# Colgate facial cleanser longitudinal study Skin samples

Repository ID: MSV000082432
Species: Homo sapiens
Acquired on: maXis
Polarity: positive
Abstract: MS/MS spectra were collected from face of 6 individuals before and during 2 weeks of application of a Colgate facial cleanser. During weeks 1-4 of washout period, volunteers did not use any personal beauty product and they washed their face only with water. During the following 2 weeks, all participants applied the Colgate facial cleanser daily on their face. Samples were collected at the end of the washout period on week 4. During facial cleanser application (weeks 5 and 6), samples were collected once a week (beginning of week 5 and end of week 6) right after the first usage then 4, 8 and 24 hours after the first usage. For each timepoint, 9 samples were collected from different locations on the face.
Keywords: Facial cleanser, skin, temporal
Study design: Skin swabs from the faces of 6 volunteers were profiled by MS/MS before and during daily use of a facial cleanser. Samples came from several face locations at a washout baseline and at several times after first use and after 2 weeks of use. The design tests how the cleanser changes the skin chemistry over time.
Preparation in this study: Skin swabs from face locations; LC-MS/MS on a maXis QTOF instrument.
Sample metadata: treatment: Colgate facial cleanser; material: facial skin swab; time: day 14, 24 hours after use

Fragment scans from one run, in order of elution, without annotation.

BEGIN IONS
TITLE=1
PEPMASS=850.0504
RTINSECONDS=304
227.9220 47
297.9299 44
299.1610 65
319.9365 37
429.9396 35
543.9509 40
655.9819 33
675.9883 109
807.9934 999
808.9946 157
809.9974 34
850.0486 323
END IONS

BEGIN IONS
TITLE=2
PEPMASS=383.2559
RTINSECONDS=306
102.0898 149
111.1205 190
127.1112 146
133.0931 153
145.1043 119
169.9739 41
171.1371 999
172.1411 167
213.1289 73
235.1369 121
250.9953 89
301.1543 140
305.2148 178
327.1979 233
345.2065 80
354.1836 126
364.2407 39
381.1778 48
381.2498 101
END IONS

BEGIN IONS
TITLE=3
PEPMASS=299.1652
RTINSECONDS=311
104.9597 155
113.1046 196
129.0553 107
139.1452 85
141.1780 68
151.1400 142
191.1763 122
215.0893 80
225.1469 109
225.1873 87
257.2527 83
279.2308 142
281.2455 122
297.1184 78
297.1529 99
297.2459 109
299.1680 999
END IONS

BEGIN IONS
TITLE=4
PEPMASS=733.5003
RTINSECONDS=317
268.2630 999
269.2661 173
290.2435 62
335.3029 83
371.3277 641
372.3328 143
393.3089 905
394.3117 158
395.3228 47
END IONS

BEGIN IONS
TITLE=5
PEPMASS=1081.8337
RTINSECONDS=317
268.2616 999
269.2634 194
371.3227 510
372.3261 126
373.3210 35
393.3038 43
741.6396 439
742.6393 223
743.6523 70
END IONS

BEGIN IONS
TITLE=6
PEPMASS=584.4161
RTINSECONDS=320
107.0756 30
226.2191 42
227.1974 43
244.2284 999
245.2302 109
266.2128 116
END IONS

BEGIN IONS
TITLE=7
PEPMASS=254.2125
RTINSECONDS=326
95.0807 604
96.0866 592
97.0623 912
123.1142 616
175.0940 530
183.1803 358
198.1586 481
209.1544 777
219.1424 543
237.1732 629
238.2149 765
244.1972 999
END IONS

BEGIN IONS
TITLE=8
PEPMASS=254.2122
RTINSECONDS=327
107.0863 115
109.0968 99
111.1121 155
114.0582 67
131.8621 30
135.0621 80
139.1059 43
173.1342 72
181.1611 89
211.2016 68
217.0747 28
217.1216 27
235.2084 72
237.2206 269
254.2091 999
END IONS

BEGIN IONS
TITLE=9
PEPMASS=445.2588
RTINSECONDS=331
151.0929 104
305.2694 999
306.2704 365
349.2923 175
350.2960 60
END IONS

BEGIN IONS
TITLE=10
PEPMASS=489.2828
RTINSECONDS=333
133.0869 47
177.1150 44
195.1204 103
349.2942 999
350.2986 274
351.2964 42
393.3262 95
410.3456 58
END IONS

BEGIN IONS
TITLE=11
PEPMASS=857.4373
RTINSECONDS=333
99.0401 72
229.1679 71
243.1403 94
327.2456 347
366.3195 54
371.2764 999
372.2787 229
387.2517 55
390.1011 82
429.1965 105
430.2634 82
451.2325 127
452.2383 91
468.1946 87
473.2148 964
474.2127 417
475.2166 103
607.4142 91
633.3690 91
777.4927 293
778.4090 71
778.4808 186
END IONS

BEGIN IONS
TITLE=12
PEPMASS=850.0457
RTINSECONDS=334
179.0845 43
225.9237 35
248.9108 38
250.9048 38
258.9630 48
319.9306 37
371.2846 82
391.9898 33
401.2144 34
451.2499 63
451.9542 66
523.2897 37
543.9554 46
563.9683 42
583.9832 35
675.9819 226
693.9976 54
807.8590 34
808.0055 999
809.0055 142
810.0116 37
850.0505 427
END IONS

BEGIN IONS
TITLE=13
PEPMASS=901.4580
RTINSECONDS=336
97.0978 118
122.0716 100
177.0881 104
257.1887 76
371.2733 999
372.2771 223
373.2649 94
394.3344 100
410.3337 96
415.3029 395
431.2650 102
452.2320 100
473.2161 341
474.2083 174
490.2840 114
495.2494 92
511.2079 80
517.2434 122
597.2790 84
609.2885 124
821.5040 183
823.5598 100
END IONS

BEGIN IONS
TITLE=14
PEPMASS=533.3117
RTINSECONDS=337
133.0858 118
155.1779 31
177.1113 90
199.2047 47
221.1395 43
239.1462 158
243.2325 85
283.1742 86
285.1876 31
393.3222 999
394.3223 317
395.3259 97
437.3453 341
438.3591 123
454.3712 950
455.3777 284
473.2801 60
474.2821 37
END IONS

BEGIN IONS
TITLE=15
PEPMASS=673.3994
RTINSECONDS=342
109.1040 37
137.1292 30
199.1690 61
211.2070 999
212.2081 132
319.1939 63
337.2056 62
591.4138 190
592.4155 90
END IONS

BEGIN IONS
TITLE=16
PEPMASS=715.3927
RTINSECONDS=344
206.9817 127
210.9536 78
217.0010 133
286.9624 216
301.0166 52
304.9707 102
314.9870 69
318.9526 84
362.9695 84
380.9765 160
381.1672 142
456.9857 138
458.9867 63
470.9726 117
564.9850 134
635.4352 999
636.4349 363
637.4417 85
640.9846 123
642.9989 64
697.0218 105
699.0070 77
END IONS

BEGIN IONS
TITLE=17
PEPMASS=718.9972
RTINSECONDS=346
210.9541 102
217.0033 56
238.9846 83
286.9622 277
301.0180 72
303.0108 59
304.9746 71
314.9941 90
318.9446 65
362.9692 58
364.9706 66
380.9770 56
394.9569 77
456.9939 94
470.9658 146
564.9798 62
566.9851 89
640.9891 110
642.9903 126
644.9880 70
716.9991 528
718.9998 999
END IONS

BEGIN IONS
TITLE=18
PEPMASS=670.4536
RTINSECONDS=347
90.0552 162
91.0575 30
183.1712 57
211.2078 74
272.2228 999
273.2272 180
END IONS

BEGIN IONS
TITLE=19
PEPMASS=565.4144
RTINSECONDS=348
99.0414 142
124.1186 166
133.0825 217
149.1320 115
174.1168 161
177.1065 125
193.1533 125
221.1303 115
267.1714 142
272.1954 103
272.2349 147
279.1880 178
293.2046 134
294.2024 999
295.2093 149
297.1809 120
359.2115 137
369.2842 103
429.3253 127
446.3565 107
490.9681 110
563.3331 171
END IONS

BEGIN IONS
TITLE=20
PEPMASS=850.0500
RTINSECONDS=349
175.9884 42
225.9317 43
236.9577 44
296.2885 52
328.9726 62
400.3644 54
431.9413 52
451.9659 99
471.9639 49
543.9632 44
563.9503 56
583.9728 64
675.9731 85
676.9951 46
693.9741 50
696.0402 53
767.4943 49
767.5354 66
808.0043 999
808.9919 173
848.5383 48
850.0573 394
END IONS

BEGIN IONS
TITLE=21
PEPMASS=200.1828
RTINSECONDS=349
114.0900 272
122.1020 276
128.1082 999
142.1231 152
143.1152 175
163.1490 447
168.1375 218
170.1524 276
171.1514 225
181.1595 163
182.1590 288
184.1699 202
196.1658 249
END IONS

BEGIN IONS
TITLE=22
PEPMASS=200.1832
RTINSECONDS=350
114.0904 229
123.1162 116
128.1068 999
142.1244 250
156.1408 348
157.1369 73
164.1523 85
170.1575 154
171.1591 177
175.2123 122
182.1545 226
184.1688 70
187.1046 85
187.1436 46
196.1670 238
END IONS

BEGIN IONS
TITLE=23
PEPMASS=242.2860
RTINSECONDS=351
97.0620 941
205.1988 999
208.1758 609
END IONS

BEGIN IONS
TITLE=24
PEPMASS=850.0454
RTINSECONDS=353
228.9087 47
236.9610 34
320.9253 34
543.9539 77
563.9724 82
675.9800 163
676.9969 30
693.9860 56
808.0000 999
808.9977 178
810.0068 56
850.0526 447
END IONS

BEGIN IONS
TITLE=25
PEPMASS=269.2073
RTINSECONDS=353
109.0977 142
136.1261 150
139.1201 31
157.1235 93
175.1188 159
183.1438 254
199.1594 121
205.1992 78
211.1971 43
223.2056 999
224.2119 171
228.2733 119
229.2075 112
233.1902 187
235.1973 197
250.2250 159
251.2131 190
252.2086 121
END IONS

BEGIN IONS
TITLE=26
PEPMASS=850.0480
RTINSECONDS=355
236.9645 33
247.0109 30
299.9368 39
359.9404 49
451.9514 45
543.9653 32
583.9785 36
675.9820 123
693.9885 45
808.0016 999
809.0116 205
850.0483 348
END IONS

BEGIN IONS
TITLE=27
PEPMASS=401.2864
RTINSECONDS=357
281.2534 55
296.2982 999
297.3008 302
399.3635 158
401.2905 774
END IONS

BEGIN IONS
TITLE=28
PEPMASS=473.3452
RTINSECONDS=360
133.0857 44
171.1143 39
172.9375 19
174.1349 28
183.1038 37
188.1058 27
190.1623 22
212.1448 26
229.1933 30
242.8820 18
248.9528 26
333.2281 23
345.1805 25
362.1806 21
383.2530 23
417.3149 32
427.1381 24
437.2761 20
437.3383 22
438.3518 24
471.3443 33
473.3425 999
END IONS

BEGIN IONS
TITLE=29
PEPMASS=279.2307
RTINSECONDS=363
91.0515 152
95.0845 187
95.1031 35
111.1183 134
135.0833 180
137.1339 126
165.1177 58
177.1251 157
179.1415 83
183.1317 46
207.1380 147
219.1760 273
223.1750 154
233.1371 51
243.2150 170
261.2424 154
279.2279 999
END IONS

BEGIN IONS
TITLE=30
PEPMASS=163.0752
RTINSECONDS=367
105.0317 256
106.0322 25
146.0677 20
163.0751 999
END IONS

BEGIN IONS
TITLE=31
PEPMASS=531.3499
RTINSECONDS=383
164.1463 65
177.1169 100
185.1388 66
195.1172 86
206.9787 53
217.1661 58
227.1287 59
229.1042 74
247.1250 61
267.1172 73
293.2097 71
305.1591 49
361.2703 57
365.1679 55
371.2213 60
413.2832 68
423.2782 60
424.2119 86
467.3140 58
528.3857 52
529.3177 130
531.3436 999
END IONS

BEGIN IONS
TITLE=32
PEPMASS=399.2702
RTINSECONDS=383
85.0289 195
101.0769 127
135.0764 59
157.0865 46
161.1066 68
168.1103 60
173.1002 79
199.0745 196
281.1960 44
283.2551 193
296.2936 682
300.2663 44
314.2585 69
317.2583 44
331.1565 65
341.2708 52
353.1950 50
363.2698 64
363.2997 55
397.2199 46
397.3103 82
399.2701 999
END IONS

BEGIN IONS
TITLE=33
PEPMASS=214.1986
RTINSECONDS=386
114.0924 205
128.1064 999
139.1432 172
142.1159 146
154.1229 141
156.1341 124
168.1403 149
171.1558 149
182.1538 118
184.1721 129
187.1113 98
196.1674 225
210.1854 194
212.2003 124
214.1961 96
END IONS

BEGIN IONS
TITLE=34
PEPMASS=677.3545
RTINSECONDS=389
133.0856 13
165.1261 14
177.1111 30
183.2189 17
187.0762 12
316.2961 15
325.2855 11
328.3060 11
353.1710 12
353.2145 22
377.2609 11
413.3316 11
421.1934 11
557.3977 85
558.4019 49
559.3789 11
576.4195 14
577.4116 22
597.4557 53
598.4531 36
675.4586 24
677.3481 999
END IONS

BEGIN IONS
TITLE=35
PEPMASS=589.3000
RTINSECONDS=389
89.0591 76
113.0574 50
133.0873 140
177.1119 206
217.1288 52
227.2350 51
241.2169 43
248.1404 60
263.1339 54
309.1923 52
315.2895 42
327.2082 110
328.2053 77
335.2625 50
431.2657 49
470.3440 67
509.3446 71
509.4064 999
510.4109 339
587.3400 43
587.4106 122
589.3010 838
END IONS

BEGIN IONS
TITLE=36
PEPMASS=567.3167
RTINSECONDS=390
97.1035 62
133.0898 159
170.1130 58
177.1120 65
178.1122 67
181.1136 59
183.1052 62
191.1073 83
197.2211 55
236.1495 82
254.1402 77
290.1613 63
301.2889 68
376.2501 46
391.3334 47
421.2473 82
433.2663 46
480.2255 48
487.3566 999
488.3529 176
550.3483 49
565.3611 103
END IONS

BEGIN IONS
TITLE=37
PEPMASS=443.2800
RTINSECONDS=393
89.0623 93
107.0699 999
111.1190 93
123.0764 80
133.0842 213
151.0983 180
152.0951 92
177.1089 206
187.0247 290
189.0201 130
191.1789 128
231.0510 84
238.0758 81
239.1928 85
301.2701 98
303.2886 836
304.2862 99
347.3169 143
383.2498 388
384.2566 189
385.2444 226
441.2896 123
END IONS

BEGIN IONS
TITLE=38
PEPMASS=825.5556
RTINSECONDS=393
133.0812 9
187.0269 14
207.0355 8
213.1711 10
303.2930 10
304.2912 13
309.1888 8
353.2218 9
383.2476 17
421.1886 8
427.1968 12
443.1782 11
443.2781 9
729.4843 8
746.5562 38
747.5491 10
748.5371 8
821.6017 12
821.6628 9
822.0415 10
822.6110 13
825.5507 999
END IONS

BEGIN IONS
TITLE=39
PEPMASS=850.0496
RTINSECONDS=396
239.1397 45
299.9358 36
358.9446 31
359.9453 39
369.2994 56
411.9451 65
451.2438 32
471.2367 55
472.9492 41
487.2099 32
541.9881 33
543.9752 33
583.9661 38
675.9825 157
695.9922 61
807.9998 999
809.0002 149
850.0500 373
END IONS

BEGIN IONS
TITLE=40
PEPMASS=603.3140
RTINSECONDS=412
147.0772 8
179.1041 6
195.0567 9
197.2263 7
227.1200 6
239.0900 11
265.1027 8
269.2410 8
303.2290 7
327.2029 7
329.3183 8
483.3683 44
484.3747 13
499.3619 12
515.2613 6
522.4124 5
523.3640 19
523.4296 15
524.4210 16
569.4226 6
600.4108 7
603.3118 999
END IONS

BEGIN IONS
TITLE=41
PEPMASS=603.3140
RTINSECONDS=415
89.0559 15
133.0854 57
177.1110 49
221.1377 19
239.0859 13
285.2784 28
327.1998 65
329.3033 46
483.3635 70
484.3733 21
523.3647 19
523.4205 427
524.4233 129
525.4311 20
603.3143 999
END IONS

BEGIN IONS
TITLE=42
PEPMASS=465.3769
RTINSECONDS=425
89.0607 234
121.0636 117
133.0891 383
177.1141 385
183.2103 130
223.0579 119
225.0406 156
235.1391 130
265.2109 112
271.2646 186
277.1416 158
281.1592 130
283.1719 930
299.0734 242
300.0628 117
371.0991 121
383.3099 999
384.3152 316
400.3157 134
417.4072 123
425.2383 180
463.2689 300
END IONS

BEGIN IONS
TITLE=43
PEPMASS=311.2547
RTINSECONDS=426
95.0871 19
97.1007 16
107.0823 19
115.1144 19
123.0825 22
132.0894 17
157.0963 6
199.1692 10
251.2593 11
293.2728 10
293.2929 12
309.2540 11
311.2530 999
END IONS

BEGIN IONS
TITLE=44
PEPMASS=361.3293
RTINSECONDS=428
89.0572 255
114.1360 262
130.0816 158
133.0860 589
139.1135 172
141.1663 169
151.0969 999
161.1308 224
233.1046 86
246.2285 207
251.2299 141
251.2504 331
257.2170 158
269.2491 103
281.0693 141
283.2464 86
299.2921 145
303.2256 413
311.3545 217
315.0368 162
343.2838 224
347.2815 148
END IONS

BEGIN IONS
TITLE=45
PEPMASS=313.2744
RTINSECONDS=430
96.0891 462
132.1037 221
135.0400 286
149.0593 211
152.1205 266
159.0119 306
195.1023 236
211.1371 226
225.0888 261
237.2252 326
255.2297 999
268.2608 206
270.2828 221
271.1716 171
294.2892 261
295.2100 347
296.1664 251
296.3322 357
297.2350 196
311.1318 382
311.1725 357
311.2614 151
END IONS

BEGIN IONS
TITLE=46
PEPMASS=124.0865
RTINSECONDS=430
123.0900 58
123.9665 197
124.0871 999
END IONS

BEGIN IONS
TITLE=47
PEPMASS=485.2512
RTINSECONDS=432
127.1160 6
133.0817 7
142.9365 8
177.1128 17
181.1229 10
186.1144 6
195.1217 122
196.1231 24
209.1552 7
212.2524 8
245.1371 7
275.0730 6
297.2136 6
311.1281 6
313.2699 7
366.2416 6
381.3032 10
405.3566 47
406.3104 7
406.3543 9
483.3150 15
485.2516 999
END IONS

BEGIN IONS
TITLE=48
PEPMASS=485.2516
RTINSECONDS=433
89.0567 6
133.0830 14
142.9439 6
151.0941 9
177.1062 7
195.1222 52
196.1242 11
275.0780 7
299.2935 7
405.2961 19
405.3550 151
406.2968 13
406.3566 27
407.3546 11
469.3581 5
485.2481 999
END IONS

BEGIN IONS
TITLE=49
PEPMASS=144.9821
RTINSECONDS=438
103.9622 111
104.9583 61
121.9634 999
122.8602 35
144.9805 784
END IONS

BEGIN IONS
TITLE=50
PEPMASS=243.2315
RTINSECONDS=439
89.0632 24
101.0577 28
103.0733 62
106.8949 11
109.1019 80
111.1123 26
117.0902 56
123.1075 32
139.9085 7
149.1191 23
157.1264 42
163.1470 25
167.1434 25
171.1378 31
173.1508 26
205.1877 14
219.1957 14
223.1986 23
225.1493 9
225.2176 23
243.2290 999
END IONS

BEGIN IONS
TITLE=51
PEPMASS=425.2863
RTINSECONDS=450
85.1000 134
99.0424 78
133.0859 89
135.0866 59
157.0806 54
177.1054 108
214.0886 59
215.1748 96
221.1378 63
239.2421 69
240.0893 45
245.1798 67
266.2083 88
324.3194 154
325.3281 74
392.3047 40
398.8566 57
407.3048 44
409.2753 78
423.2655 50
423.2852 46
425.2870 999
END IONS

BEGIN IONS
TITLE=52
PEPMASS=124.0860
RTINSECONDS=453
97.0988 146
124.0864 999
END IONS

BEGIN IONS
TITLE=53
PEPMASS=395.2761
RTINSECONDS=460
113.0591 60
138.0372 54
167.0299 45
174.9879 47
201.1538 76
217.1968 42
241.1944 38
261.0823 39
263.2148 43
290.2541 52
315.3173 37
321.3128 46
331.1772 130
335.1538 40
349.1844 77
351.1808 41
367.2037 78
375.2151 47
380.3439 45
393.1310 43
393.2968 394
395.2761 999
END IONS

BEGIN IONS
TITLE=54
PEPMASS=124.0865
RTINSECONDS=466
81.3418 13
124.0872 999
END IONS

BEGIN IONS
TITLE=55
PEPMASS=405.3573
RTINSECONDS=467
91.0768 166
111.1184 67
133.0863 157
177.1096 379
195.1207 999
256.1579 140
261.2572 136
359.8020 75
362.3192 73
363.1755 41
367.1588 71
403.2435 86
403.2856 155
405.3619 773
END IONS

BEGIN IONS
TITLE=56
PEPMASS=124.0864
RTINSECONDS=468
123.5608 13
123.9635 111
124.0860 999
END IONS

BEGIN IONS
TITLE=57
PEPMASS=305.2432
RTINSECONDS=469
101.0562 278
115.1109 278
151.0874 206
305.2472 999
END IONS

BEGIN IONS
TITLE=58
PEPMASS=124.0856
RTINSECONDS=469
123.1171 46
123.9660 190
124.0862 999
END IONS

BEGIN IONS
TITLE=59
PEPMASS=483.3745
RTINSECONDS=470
95.0865 27
125.0945 17
126.0930 23
159.1109 15
179.1416 20
189.1123 65
211.0919 18
227.1241 32
231.0725 19
235.1301 24
246.9874 22
267.2647 28
314.3027 21
328.1802 17
442.2192 16
463.4006 16
464.3283 21
468.3214 15
480.3319 28
481.3589 424
481.5421 15
483.3744 999
END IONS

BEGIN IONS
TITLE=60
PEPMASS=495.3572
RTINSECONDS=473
83.0749 315
95.0828 401
119.0880 327
127.1150 364
152.1072 302
153.0563 450
177.1114 321
178.1080 321
189.1346 364
226.2253 999
239.1247 308
277.2132 315
313.2579 315
326.2481 524
379.2552 654
381.2877 487
407.1601 401
415.2871 321
453.2523 370
463.4261 382
481.2865 426
493.3412 524
END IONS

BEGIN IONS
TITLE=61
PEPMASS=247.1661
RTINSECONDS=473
124.0853 999
125.0878 122
165.1100 56
207.1424 146
247.1685 716
END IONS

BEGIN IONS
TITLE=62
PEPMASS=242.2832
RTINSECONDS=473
173.9996 52
242.2827 999
END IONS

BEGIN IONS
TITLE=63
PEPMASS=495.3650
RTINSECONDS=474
127.1060 198
165.0855 212
192.0696 209
195.1184 212
269.2558 209
310.3350 216
316.2047 187
355.2480 201
380.2632 373
381.2754 999
382.2888 238
382.4410 179
391.3422 256
395.2849 384
435.2021 205
438.3210 428
439.3127 578
440.3287 187
455.3423 234
459.3806 205
493.3049 194
495.3586 816
END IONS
